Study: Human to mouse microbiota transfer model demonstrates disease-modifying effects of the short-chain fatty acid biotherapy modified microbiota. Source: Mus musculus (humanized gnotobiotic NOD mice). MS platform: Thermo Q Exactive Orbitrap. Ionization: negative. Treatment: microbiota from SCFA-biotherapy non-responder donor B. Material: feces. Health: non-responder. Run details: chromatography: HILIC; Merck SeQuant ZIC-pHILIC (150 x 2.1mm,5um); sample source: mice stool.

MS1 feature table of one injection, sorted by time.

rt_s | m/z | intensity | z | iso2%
460 | 260.1138 | 2.2e6 | - | -
460 | 421.1603 | 2.2e6 | - | -
460 | 225.0405 | 2.1e6 | - | -
460 | 292.0826 | 1.8e6 | - | -
460 | 247.1188 | 1.8e6 | - | -
460 | 349.2018 | 1.6e6 | - | -
460 | 197.0928 | 1.5e6 | - | -
460 | 290.0683 | 1.2e6 | - | -
461 | 285.0405 | 2.5e6 | - | -
461 | 179.0018 | 2.2e6 | - | -
462 | 609.1447 | 2.7e6 | - | -
462 | 150.0559 | 2.7e6 | - | -
462 | 233.0664 | 2.7e6 | - | -
462 | 168.0300 | 1.4e6 | - | -
462 | 261.0613 | 1.1e6 | - | -
462 | 306.1568 | 1.1e6 | - | -
462 | 200.0564 | 9.9e5 | - | -
462 | 322.1409 | 9.3e5 | - | -
463 | 246.0775 | 2.8e6 | - | -
463 | 145.0504 | 1.9e6 | - | -
463 | 259.0457 | 1.1e6 | - | -
463 | 351.0386 | 1.0e6 | - | -
463 | 354.0648 | 1.0e6 | - | -
463 | 230.0662 | 9.2e5 | - | -
463 | 377.1354 | 7.5e5 | - | -
464 | 171.0298 | 2.7e6 | - | -
464 | 277.0712 | 2.4e6 | - | -
464 | 289.0638 | 2.3e6 | 2 | -
464 | 114.9361 | 1.2e6 | - | -
464 | 284.1621 | 6.0e5 | - | -
465 | 217.0353 | 1.4e6 | - | -
465 | 549.2366 | 1.4e6 | - | -
465 | 260.0777 | 1.2e6 | - | -
465 | 293.1756 | 1.0e6 | - | -
465 | 227.2014 | 8.2e5 | - | -
465 | 387.1291 | 6.9e5 | - | -
465 | 252.0597 | 6.8e5 | - | -
465 | 253.0020 | 5.1e5 | - | -
466 | 332.0441 | 1.7e6 | - | -
466 | 134.0610 | 1.0e6 | - | -
